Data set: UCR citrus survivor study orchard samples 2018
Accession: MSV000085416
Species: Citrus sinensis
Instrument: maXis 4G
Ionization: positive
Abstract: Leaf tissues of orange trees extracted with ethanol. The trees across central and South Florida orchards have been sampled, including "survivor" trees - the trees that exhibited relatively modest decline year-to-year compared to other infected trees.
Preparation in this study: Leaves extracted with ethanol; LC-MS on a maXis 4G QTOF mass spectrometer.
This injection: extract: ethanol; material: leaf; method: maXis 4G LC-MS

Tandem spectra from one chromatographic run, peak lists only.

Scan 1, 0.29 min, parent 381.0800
{85.0271, 108}
{116.0711, 1000}
{117.0714, 37}
{118.0842, 33}
{121.0277, 46}
{127.0393, 30}
{173.0851, 41}
{174.0905, 31}
{177.0600, 41}
{191.0348, 29}
{203.0555, 172}
{217.0460, 46}
{218.0808, 58}
{218.1152, 54}
{219.0218, 41}
{220.0760, 30}
{220.1182, 107}
{221.1157, 33}
{222.0523, 29}
{229.0850, 47}
{233.0277, 43}
{252.0725, 39}
{313.1432, 76}
{337.0662, 30}
{362.2558, 36}
{379.0617, 82}
{379.1400, 42}
{381.0823, 886}

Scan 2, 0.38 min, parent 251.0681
{98.9760, 31}
{101.0596, 26}
{112.0253, 29}
{123.0336, 25}
{124.9904, 33}
{126.0555, 42}
{136.0622, 66}
{137.0573, 29}
{159.9985, 28}
{160.9932, 43}
{161.9503, 30}
{166.0868, 39}
{170.0805, 69}
{172.0384, 36}
{177.0682, 25}
{185.0907, 33}
{186.0187, 36}
{187.0225, 25}
{189.0933, 25}
{195.0630, 34}
{199.0408, 33}
{204.0771, 28}
{211.1094, 25}
{225.0455, 47}
{229.0870, 59}
{234.0603, 44}
{248.0473, 35}
{251.0682, 1000}

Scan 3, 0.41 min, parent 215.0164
{88.0367, 58}
{89.9681, 101}
{95.0517, 116}
{97.9899, 58}
{99.0424, 56}
{111.0889, 56}
{121.0290, 70}
{123.0805, 72}
{127.0148, 79}
{145.0492, 66}
{151.1260, 64}
{152.0264, 70}
{156.0641, 87}
{158.0319, 79}
{168.0174, 72}
{169.0608, 135}
{170.0407, 93}
{173.0790, 66}
{179.0498, 99}
{185.0572, 56}
{191.0507, 87}
{193.0043, 62}
{193.0617, 128}
{199.0353, 79}
{200.0208, 70}
{200.0696, 145}
{213.0521, 201}
{215.0154, 1000}

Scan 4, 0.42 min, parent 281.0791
{84.0459, 66}
{85.0283, 278}
{91.0375, 144}
{99.0435, 70}
{109.0277, 68}
{109.0939, 59}
{118.0911, 63}
{125.0206, 59}
{136.9920, 68}
{139.0262, 93}
{145.0496, 145}
{152.0555, 250}
{163.0632, 99}
{169.0078, 92}
{176.0746, 70}
{176.9964, 65}
{184.9765, 61}
{186.0665, 72}
{197.0370, 61}
{203.0951, 65}
{238.0882, 95}
{260.0910, 61}
{261.0391, 63}
{267.0867, 66}
{267.1135, 63}
{268.0893, 81}
{273.0027, 72}
{281.0807, 1000}

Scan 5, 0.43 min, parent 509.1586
{113.0358, 54}
{130.0503, 26}
{136.0615, 70}
{165.0506, 36}
{177.0530, 67}
{182.0892, 26}
{189.0539, 27}
{229.0873, 45}
{245.1153, 83}
{246.1163, 29}
{251.0688, 619}
{252.0706, 92}
{253.0734, 24}
{259.0935, 37}
{265.0822, 65}
{267.1019, 77}
{268.1007, 40}
{269.0791, 160}
{270.0827, 36}
{271.0814, 32}
{281.0795, 1000}
{282.0813, 203}
{283.0915, 32}
{289.0874, 149}
{299.0900, 300}
{300.0921, 30}
{322.1094, 26}
{345.2531, 33}

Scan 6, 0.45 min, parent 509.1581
{113.0371, 29}
{136.0637, 39}
{165.0526, 28}
{177.0556, 51}
{182.0815, 67}
{198.0425, 20}
{229.0853, 51}
{230.0889, 25}
{245.1151, 29}
{247.0924, 20}
{251.0692, 585}
{252.0711, 139}
{259.0947, 38}
{260.0998, 45}
{261.1013, 22}
{265.0823, 114}
{266.0841, 23}
{268.1065, 79}
{269.0800, 130}
{281.0797, 1000}
{282.0823, 122}
{283.0861, 42}
{286.0521, 22}
{289.0864, 87}
{299.0888, 163}
{300.0976, 58}
{327.1551, 27}
{507.1584, 33}

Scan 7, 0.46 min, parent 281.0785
{85.0275, 253}
{98.9772, 141}
{118.0540, 102}
{121.0309, 89}
{122.0350, 84}
{127.0384, 119}
{132.1020, 94}
{133.0300, 92}
{137.0718, 89}
{145.0509, 231}
{150.0555, 102}
{150.0812, 104}
{152.0105, 97}
{152.0548, 107}
{162.1270, 169}
{163.0587, 218}
{172.0739, 107}
{203.0519, 144}
{209.1238, 109}
{211.0793, 114}
{213.0171, 99}
{216.9816, 104}
{229.0485, 97}
{247.0894, 139}
{259.0746, 99}
{259.0994, 127}
{268.0767, 104}
{281.0773, 1000}

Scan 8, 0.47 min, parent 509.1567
{125.0626, 22}
{127.0404, 23}
{136.0613, 114}
{154.9469, 24}
{177.0554, 53}
{185.0480, 30}
{229.0839, 54}
{230.0892, 31}
{231.1020, 21}
{245.1131, 73}
{251.0677, 559}
{252.0735, 64}
{257.0021, 21}
{259.0934, 22}
{260.1028, 23}
{261.1037, 30}
{265.0859, 130}
{267.1008, 34}
{268.1083, 68}
{269.0785, 134}
{270.0741, 21}
{281.0780, 1000}
{281.1320, 25}
{282.0851, 185}
{289.0922, 50}
{299.0904, 186}
{300.0917, 51}
{301.1044, 24}

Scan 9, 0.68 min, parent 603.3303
{81.0313, 148}
{105.0363, 70}
{125.0551, 211}
{147.1148, 133}
{164.9867, 67}
{201.0481, 109}
{205.1031, 68}
{229.0880, 188}
{239.0705, 84}
{243.1734, 407}
{245.1161, 281}
{261.0505, 73}
{282.0901, 102}
{289.0915, 81}
{290.0329, 76}
{294.1839, 71}
{299.0945, 107}
{327.1584, 305}
{328.1656, 117}
{345.2395, 1000}
{346.2476, 99}
{349.1447, 417}
{361.2083, 70}
{377.1398, 97}
{379.0623, 195}
{468.0013, 73}
{492.1422, 68}
{583.9848, 88}

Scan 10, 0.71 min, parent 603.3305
{81.0295, 167}
{125.0555, 408}
{163.1458, 137}
{215.0160, 70}
{229.0880, 109}
{233.0300, 110}
{243.1734, 427}
{245.1239, 162}
{247.0476, 79}
{258.1280, 77}
{259.0967, 152}
{261.1828, 151}
{273.0816, 87}
{275.0698, 82}
{282.0803, 109}
{289.0904, 80}
{290.0974, 149}
{327.1578, 437}
{328.1577, 100}
{343.2283, 127}
{345.2414, 1000}
{346.2031, 80}
{346.2451, 329}
{349.1437, 585}
{350.1454, 222}
{362.1302, 94}
{379.0623, 239}
{512.0654, 79}

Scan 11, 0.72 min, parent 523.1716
{116.0717, 76}
{120.0753, 65}
{136.0645, 65}
{144.0801, 73}
{147.0399, 86}
{166.0854, 200}
{177.0608, 68}
{188.0707, 249}
{189.0532, 71}
{205.0989, 86}
{220.1376, 74}
{229.0464, 89}
{229.0841, 221}
{245.1179, 261}
{259.1042, 415}
{260.0989, 262}
{265.0830, 1000}
{266.0846, 136}
{266.1420, 68}
{267.0956, 301}
{281.0793, 397}
{282.0835, 172}
{285.1113, 119}
{296.1753, 67}
{297.0775, 78}
{299.0858, 233}
{331.0953, 117}
{338.0913, 74}

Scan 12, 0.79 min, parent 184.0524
{95.0506, 58}
{97.9679, 464}
{98.9720, 60}
{100.9426, 63}
{112.9547, 67}
{113.9630, 264}
{115.9805, 67}
{127.0130, 58}
{130.9655, 58}
{131.9767, 127}
{137.0626, 60}
{141.9590, 1000}
{142.9856, 78}
{143.0247, 82}
{149.0166, 58}
{152.0319, 158}
{159.9469, 45}
{159.9690, 801}
{160.9769, 72}
{161.0350, 83}
{165.1300, 121}
{168.1096, 45}
{169.1240, 54}
{170.0445, 54}
{176.0293, 72}
{177.9769, 51}
{179.0441, 45}
{182.0488, 67}

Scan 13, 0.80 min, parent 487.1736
{120.0821, 68}
{147.0444, 23}
{159.0427, 21}
{166.0902, 30}
{171.0804, 25}
{173.0611, 21}
{187.0377, 26}
{189.0544, 69}
{201.0547, 56}
{202.0252, 35}
{205.0488, 60}
{213.0504, 23}
{217.0512, 50}
{227.0707, 73}
{229.0504, 68}
{229.0863, 316}
{230.0874, 62}
{231.0683, 28}
{243.1032, 157}
{244.1072, 29}
{245.1172, 115}
{259.0967, 1000}
{260.0996, 186}
{261.1068, 36}

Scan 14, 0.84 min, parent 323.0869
{126.0245, 88}
{131.0860, 90}
{146.0632, 608}
{147.0467, 136}
{158.0593, 357}
{162.0587, 195}
{163.0399, 214}
{173.0704, 131}
{176.9498, 120}
{179.0592, 125}
{181.0676, 92}
{202.0542, 136}
{217.0479, 195}
{227.0708, 230}
{230.0703, 92}
{237.1226, 92}
{239.0707, 197}
{241.0470, 212}
{243.0690, 109}
{255.0639, 147}
{271.0930, 182}
{281.0777, 1000}
{282.0796, 208}
{283.0848, 168}
{290.0787, 162}
{291.0724, 92}
{297.1157, 313}
{300.0891, 129}

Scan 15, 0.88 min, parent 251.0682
{85.0259, 13}
{95.0885, 20}
{98.9746, 30}
{105.0316, 25}
{115.0588, 18}
{121.0391, 16}
{129.0184, 19}
{133.0482, 21}
{135.0630, 19}
{136.0643, 19}
{161.1370, 13}
{162.0551, 20}
{166.0133, 18}
{175.1117, 20}
{185.1389, 15}
{186.9854, 25}
{199.9688, 18}
{203.9979, 22}
{209.0581, 21}
{214.0424, 16}
{221.0791, 22}
{230.0826, 40}
{233.0981, 10}
{233.1691, 16}
{236.0552, 17}
{236.9813, 8}
{239.0690, 13}
{251.0691, 1000}

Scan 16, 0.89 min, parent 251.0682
{85.0665, 18}
{128.0479, 19}
{133.0978, 23}
{136.0471, 35}
{136.0702, 23}
{145.0123, 28}
{146.0060, 26}
{146.9944, 23}
{155.0350, 14}
{166.0171, 23}
{173.9644, 17}
{177.0548, 44}
{179.0506, 21}
{192.0023, 26}
{198.9940, 22}
{200.0748, 21}
{207.1122, 16}
{218.0495, 31}
{223.0936, 22}
{230.0643, 31}
{231.1395, 26}
{251.0687, 1000}

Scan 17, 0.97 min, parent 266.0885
{97.0307, 252}
{106.0405, 144}
{118.0641, 140}
{120.0796, 132}
{131.0336, 136}
{133.0391, 128}
{133.0734, 120}
{135.0009, 120}
{136.0745, 144}
{137.0482, 144}
{138.0296, 140}
{144.0818, 188}
{145.0277, 524}
{149.0667, 164}
{149.9581, 132}
{156.9843, 128}
{158.9978, 304}
{169.0829, 120}
{177.0545, 1000}
{178.0586, 328}
{181.0350, 152}
{202.0820, 140}
{203.1434, 128}
{218.0467, 160}
{219.1499, 124}
{244.0850, 132}
{249.1057, 132}
{257.0642, 132}

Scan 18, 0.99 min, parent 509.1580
{105.0333, 26}
{147.0404, 23}
{177.0541, 24}
{183.0660, 22}
{188.0656, 24}
{225.0789, 42}
{229.0833, 60}
{230.0904, 21}
{251.0674, 408}
{252.0672, 68}
{259.0927, 25}
{265.0835, 133}
{266.0875, 32}
{267.0986, 27}
{269.0784, 80}
{270.0887, 44}
{281.0061, 25}
{281.0803, 1000}
{282.0840, 182}
{283.0903, 22}
{299.0875, 216}
{300.0891, 60}
{345.2452, 47}
{377.1439, 24}
{507.1668, 21}

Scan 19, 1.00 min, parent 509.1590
{105.0345, 35}
{119.0481, 32}
{177.0577, 37}
{185.0438, 24}
{189.0797, 22}
{221.0018, 22}
{245.1178, 34}
{247.0366, 21}
{251.0251, 27}
{251.0697, 477}
{252.0717, 70}
{260.1041, 45}
{261.1016, 42}
{265.0855, 174}
{266.0961, 62}
{267.0949, 72}
{269.0795, 89}
{270.0847, 39}
{281.0785, 1000}
{282.0869, 196}
{289.0922, 27}
{299.0104, 24}
{299.0877, 222}
{300.0957, 65}
{322.0950, 30}
{345.2447, 46}
{349.1364, 21}
{450.5182, 22}

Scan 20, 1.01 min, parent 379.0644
{105.0166, 34}
{105.0346, 42}
{107.0844, 32}
{147.0429, 248}
{148.0473, 42}
{152.0799, 37}
{169.0279, 192}
{178.9620, 32}
{188.0396, 31}
{201.0945, 52}
{202.0956, 40}
{205.0394, 34}
{213.0562, 42}
{215.0697, 63}
{218.0991, 32}
{220.1158, 36}
{228.0556, 30}
{233.0293, 321}
{234.0384, 30}
{251.0747, 33}
{257.0821, 61}
{259.1064, 34}
{293.1133, 32}
{313.1429, 272}
{327.8885, 30}
{362.0540, 32}
{377.1427, 1000}
{379.0674, 672}

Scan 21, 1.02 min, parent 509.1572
{121.0272, 23}
{147.0446, 58}
{225.0743, 54}
{229.0891, 42}
{230.0937, 21}
{246.1195, 24}
{251.0700, 448}
{252.0682, 61}
{253.0738, 45}
{261.1118, 22}
{265.0834, 166}
{267.0981, 47}
{269.0768, 62}
{270.0855, 33}
{281.0786, 1000}
{282.0810, 176}
{299.0894, 163}
{300.0998, 24}
{322.6660, 22}

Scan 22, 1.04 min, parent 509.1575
{147.0449, 38}
{185.0426, 65}
{227.0952, 23}
{229.0874, 27}
{230.0911, 22}
{251.0678, 535}
{252.0720, 98}
{261.1012, 21}
{265.0842, 111}
{266.0857, 23}
{267.0996, 41}
{269.0781, 106}
{270.0834, 21}
{281.0792, 1000}
{282.0804, 120}
{299.0907, 153}
{300.0938, 68}

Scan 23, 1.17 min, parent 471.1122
{85.0268, 25}
{109.0294, 33}
{133.0671, 31}
{163.0394, 657}
{164.0400, 49}
{175.0411, 67}
{184.0712, 30}
{187.0378, 65}
{188.0661, 32}
{189.0551, 74}
{205.0963, 56}
{211.0770, 37}
{213.0550, 72}
{218.0848, 37}
{229.0228, 31}
{229.0872, 1000}
{230.0929, 112}
{243.1048, 165}
{244.1025, 46}
{245.1174, 109}
{246.1184, 33}
{312.0926, 38}
{325.0925, 244}
{326.0992, 29}
{337.0595, 43}
{339.0703, 39}
{469.1837, 52}
{471.1111, 440}

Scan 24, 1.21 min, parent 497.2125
{97.0260, 54}
{128.0498, 88}
{133.0292, 58}
{146.0589, 408}
{146.1167, 47}
{147.0617, 45}
{169.0620, 44}
{178.0245, 40}
{185.0462, 62}
{188.0714, 181}
{190.0431, 55}
{193.0502, 1000}
{203.0715, 41}
{205.0985, 112}
{230.0768, 42}
{251.0693, 111}
{259.0953, 263}
{265.0835, 65}
{266.0876, 63}
{267.1019, 339}
{269.1048, 41}
{284.0972, 39}
{290.1608, 57}
{308.1638, 112}
{314.7035, 41}
{355.1086, 62}
{494.1401, 107}
{497.2165, 715}

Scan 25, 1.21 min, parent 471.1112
{84.0792, 35}
{85.0256, 45}
{129.0526, 50}
{131.0500, 38}
{146.0614, 48}
{147.0441, 59}
{163.0384, 1000}
{164.0422, 66}
{175.0382, 54}
{188.0707, 143}
{189.0554, 60}
{205.0976, 67}
{213.0576, 44}
{214.0616, 46}
{218.0774, 33}
{229.0858, 821}
{230.0910, 78}
{231.0608, 29}
{242.0938, 30}
{243.1008, 203}
{244.1098, 66}
{245.1176, 130}
{246.1201, 34}
{273.1019, 34}
{325.0904, 355}
{326.0995, 58}
{339.0648, 32}
{471.1109, 751}

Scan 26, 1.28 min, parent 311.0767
{85.0274, 75}
{91.0537, 1000}
{92.0568, 73}
{101.0246, 44}
{105.0340, 376}
{106.0361, 28}
{115.0754, 22}
{123.0452, 25}
{124.0778, 24}
{133.0871, 43}
{134.0967, 25}
{147.0430, 58}
{171.0874, 30}
{181.0516, 48}
{191.0027, 23}
{194.1108, 28}
{207.0630, 39}
{209.0943, 34}
{218.0453, 25}
{219.1022, 23}
{221.0251, 22}
{265.0800, 32}
{279.0695, 46}
{282.9969, 27}
{285.0408, 39}
{289.0926, 29}
{291.0921, 39}
{311.0773, 103}

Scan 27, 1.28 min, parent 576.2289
{81.0301, 64}
{105.0353, 64}
{125.0582, 77}
{135.0430, 59}
{146.0585, 104}
{147.0432, 170}
{159.0429, 59}
{163.0424, 80}
{177.0529, 84}
{177.0855, 59}
{188.0719, 153}
{193.0471, 84}
{205.0973, 181}
{218.0782, 66}
{229.0870, 61}
{243.1748, 132}
{245.1205, 104}
{259.0995, 79}
{261.1445, 241}
{265.1547, 63}
{345.2395, 517}
{346.2556, 74}
{349.1425, 296}
{350.1450, 88}
{351.0715, 73}
{412.0933, 82}
{558.2238, 110}
{576.2303, 1000}

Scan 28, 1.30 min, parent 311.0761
{77.0410, 27}
{91.0540, 1000}
{92.0590, 49}
{105.0340, 251}
{119.0468, 73}
{122.9942, 20}
{129.0964, 21}
{133.0613, 32}
{147.0421, 30}
{182.0138, 20}
{185.0665, 27}
{194.0888, 27}
{208.0927, 25}
{209.0236, 27}
{229.0808, 25}
{231.0756, 22}
{251.0898, 21}
{259.0493, 33}
{265.0697, 23}
{279.0811, 24}
{308.9997, 24}
{311.0767, 138}

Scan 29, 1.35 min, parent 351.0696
{102.0211, 36}
{120.0813, 119}
{123.0558, 48}
{144.0799, 72}
{145.0856, 45}
{147.0413, 93}
{153.1301, 55}
{159.0428, 47}
{171.0822, 36}
{173.0849, 86}
{174.0950, 78}
{178.0098, 56}
{185.0989, 147}
{186.1038, 79}
{190.0865, 1000}
{191.0919, 228}
{204.0628, 41}
{229.0811, 37}
{230.0996, 97}
{232.0946, 81}
{307.1392, 71}
{328.0556, 36}
{333.0719, 44}
{334.1293, 41}
{349.0873, 39}
{349.1411, 222}
{349.2034, 36}
{351.0699, 749}

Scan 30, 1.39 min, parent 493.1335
{126.0590, 42}
{127.0315, 42}
{129.1037, 57}
{141.1283, 47}
{147.0445, 75}
{163.0433, 45}
{164.0481, 49}
{177.0532, 196}
{178.0522, 87}
{179.0734, 48}
{185.1024, 47}
{229.0855, 60}
{230.0873, 60}
{239.1423, 43}
{246.1191, 57}
{251.0686, 187}
{265.0830, 440}
{265.1566, 119}
{266.0858, 53}
{267.1006, 152}
{331.0991, 48}
{379.7222, 43}
{405.1451, 45}
{449.1626, 47}
{490.1585, 73}
{490.2139, 61}
{491.1984, 139}
{493.1320, 1000}
